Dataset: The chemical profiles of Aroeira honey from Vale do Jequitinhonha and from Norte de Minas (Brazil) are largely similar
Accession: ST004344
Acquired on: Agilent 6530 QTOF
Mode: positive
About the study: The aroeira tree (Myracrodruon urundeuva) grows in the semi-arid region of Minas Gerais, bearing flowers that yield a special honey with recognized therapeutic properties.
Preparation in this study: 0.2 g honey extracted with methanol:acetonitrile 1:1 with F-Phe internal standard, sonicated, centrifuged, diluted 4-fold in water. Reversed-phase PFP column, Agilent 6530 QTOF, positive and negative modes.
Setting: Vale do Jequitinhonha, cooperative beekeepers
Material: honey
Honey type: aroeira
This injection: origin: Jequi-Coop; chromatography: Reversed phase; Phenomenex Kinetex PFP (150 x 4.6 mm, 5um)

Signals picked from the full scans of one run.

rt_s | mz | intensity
397 | 1104.241 | 1.1e3
398 | 520.205 | 3.7e3
398 | 385.085 | 2.7e3
398 | 518.213 | 2.5e3
398 | 353.134 | 2.5e3
398 | 701.213 | 2.5e3
398 | 391.096 | 2.1e3
398 | 553.147 | 1.9e3
398 | 368.096 | 1.7e3
398 | 542.185 | 1.3e3
398 | 734.191 | 1.3e3
398 | 421.063 | 1.3e3
398 | 250.042 | 1.3e3
398 | 546.140 | 1.2e3
398 | 407.070 | 1.2e3
398 | 569.120 | 1.1e3
398 | 544.112 | 1.1e3
398 | 234.064 | 1.0e3
398 | 467.089 | 1.0e3
398 | 855.271 | 1.0e3
398 | 373.107 | 1.0e3
398 | 188.068 | 4.1e3
398 | 332.112 | 4.0e3
398 | 255.983 | 2.6e3
398 | 556.172 | 1.5e3
398 | 515.187 | 1.4e3
398 | 230.079 | 1.3e3
398 | 572.145 | 1.1e3
398 | 453.102 | 9.7e2
398 | 122.123 | 9.5e2
398 | 402.061 | 9.5e2
399 | 302.011 | 2.5e3
399 | 299.115 | 2.1e3
399 | 106.047 | 1.7e3
399 | 392.098 | 1.3e3
399 | 292.028 | 1.3e3
399 | 179.089 | 1.2e3
399 | 317.983 | 1.0e3
399 | 339.106 | 2.1e3
399 | 101.040 | 1.4e3
399 | 454.170 | 1.1e3
400 | 365.106 | 2.5e3
400 | 264.054 | 1.8e3
400 | 202.097 | 1.2e3
400 | 190.088 | 9.9e2
400 | 391.285 | 1.5e3
400 | 279.160 | 1.5e3
400 | 156.078 | 1.1e3
401 | 321.137 | 1.9e3
401 | 342.106 | 1.2e3
401 | 122.967 | 1.1e3
402 | 152.981 | 1.6e3
403 | 311.074 | 1.8e3
403 | 401.192 | 1.3e3
403 | 297.238 | 1.0e3
404 | 366.210 | 1.6e3
404 | 250.164 | 1.0e3
404 | 144.102 | 1.0e3
404 | 202.108 | 2.2e3
404 | 529.203 | 1.5e3
405 | 201.068 | 1.4e3
405 | 184.097 | 1.2e3
405 | 234.150 | 1.1e3
405 | 160.075 | 1.0e3
406 | 232.154 | 1.3e3
406 | 230.176 | 1.3e3
407 | 390.180 | 1.7e3
407 | 393.200 | 9.6e2
407 | 170.997 | 9.5e2
407 | 153.138 | 1.3e3
407 | 279.157 | 9.9e2
408 | 112.955 | 1.7e3
408 | 354.155 | 1.6e3
408 | 446.202 | 1.3e3
408 | 152.903 | 2.0e3
409 | 102.128 | 1.7e3
409 | 138.965 | 1.4e3
409 | 162.093 | 1.0e3
409 | 207.030 | 1.0e3
409 | 134.096 | 1.3e3
409 | 141.958 | 1.2e3
409 | 158.061 | 1.0e3
410 | 227.126 | 1.3e3
410 | 409.160 | 1.2e3
410 | 126.948 | 1.1e3
410 | 258.124 | 1.3e3
410 | 414.270 | 1.3e3
410 | 105.033 | 1.1e3
411 | 156.076 | 3.0e3
411 | 230.128 | 3.0e3
411 | 256.109 | 2.1e3
411 | 258.120 | 1.1e3
411 | 382.150 | 1.0e3
411 | 274.119 | 2.8e3
411 | 125.023 | 1.5e3
411 | 342.109 | 1.3e3
411 | 218.933 | 9.7e2
411 | 179.070 | 9.7e2
412 | 501.159 | 2.2e3
412 | 120.957 | 1.4e3
412 | 234.150 | 1.1e3
412 | 180.976 | 1.0e3
412 | 191.119 | 2.5e3
412 | 173.106 | 1.7e3
412 | 301.190 | 1.2e3
412 | 175.922 | 1.1e3
412 | 231.084 | 1.0e3
413 | 282.131 | 1.3e3
413 | 315.158 | 1.3e3
413 | 173.110 | 1.3e3
413 | 128.951 | 2.9e3
413 | 157.075 | 1.2e3
413 | 129.102 | 1.0e3
414 | 132.045 | 3.5e3
414 | 116.931 | 1.4e3
414 | 262.111 | 1.4e3
414 | 234.113 | 1.4e3
414 | 123.117 | 1.3e3
414 | 231.087 | 1.3e3
414 | 252.124 | 1.2e3
414 | 389.131 | 1.1e3
414 | 166.959 | 1.1e3
414 | 529.156 | 9.8e2
414 | 236.148 | 9.5e2
414 | 298.128 | 3.5e3
414 | 284.149 | 2.9e3
414 | 188.070 | 1.7e3
414 | 118.065 | 1.5e3
414 | 265.023 | 1.4e3
414 | 158.997 | 1.4e3
414 | 353.302 | 1.2e3
415 | 393.297 | 1.4e3
415 | 267.138 | 1.4e3
415 | 141.002 | 1.3e3
415 | 120.045 | 1.2e3
415 | 140.958 | 1.2e3
415 | 123.099 | 1.0e3
415 | 150.112 | 1.1e3
415 | 170.994 | 1.1e3
416 | 192.066 | 1.9e3
416 | 174.056 | 1.5e3
416 | 237.087 | 1.1e3
416 | 138.964 | 1.7e3
416 | 262.106 | 1.4e3
417 | 160.076 | 3.7e3
417 | 145.074 | 1.0e3
417 | 401.194 | 1.6e3
417 | 162.131 | 1.5e3
417 | 333.104 | 1.3e3
417 | 292.121 | 1.1e3
417 | 104.009 | 1.0e3
417 | 366.213 | 9.9e2
418 | 131.930 | 4.1e3
418 | 311.075 | 2.2e3
418 | 543.182 | 1.6e3
418 | 294.133 | 1.5e3
418 | 349.178 | 1.1e3
418 | 313.123 | 9.4e2
418 | 231.083 | 1.2e3
418 | 273.185 | 1.2e3
419 | 146.060 | 2.8e3
419 | 405.171 | 1.2e3
419 | 158.154 | 1.1e3
419 | 216.979 | 1.0e3
420 | 116.071 | 1.0e3
420 | 151.027 | 1.1e3
421 | 441.802 | 1.4e3
421 | 167.033 | 1.2e3
421 | 234.151 | 1.0e3
421 | 221.092 | 2.5e3
421 | 107.075 | 1.3e3
421 | 234.146 | 1.2e3
422 | 129.103 | 1.3e3
422 | 227.126 | 1.8e3
422 | 122.968 | 1.5e3
422 | 279.159 | 1.2e3
422 | 303.146 | 1.2e3
423 | 107.071 | 1.9e3
423 | 297.241 | 1.7e3
423 | 193.930 | 1.4e3
423 | 175.921 | 1.2e3
423 | 141.958 | 1.2e3
423 | 196.096 | 1.1e3
424 | 206.116 | 1.3e3
424 | 111.044 | 1.1e3
424 | 158.996 | 9.9e2
424 | 337.137 | 9.7e2
424 | 317.113 | 1.6e3
424 | 134.893 | 1.5e3
425 | 121.029 | 2.5e3
425 | 121.084 | 1.3e3
425 | 260.092 | 1.5e3
425 | 393.298 | 1.2e3
426 | 113.964 | 2.2e3
426 | 261.044 | 9.6e2
426 | 333.104 | 1.3e3
426 | 140.957 | 1.2e3
427 | 289.154 | 3.3e3
427 | 233.137 | 1.0e3
427 | 243.941 | 9.6e2
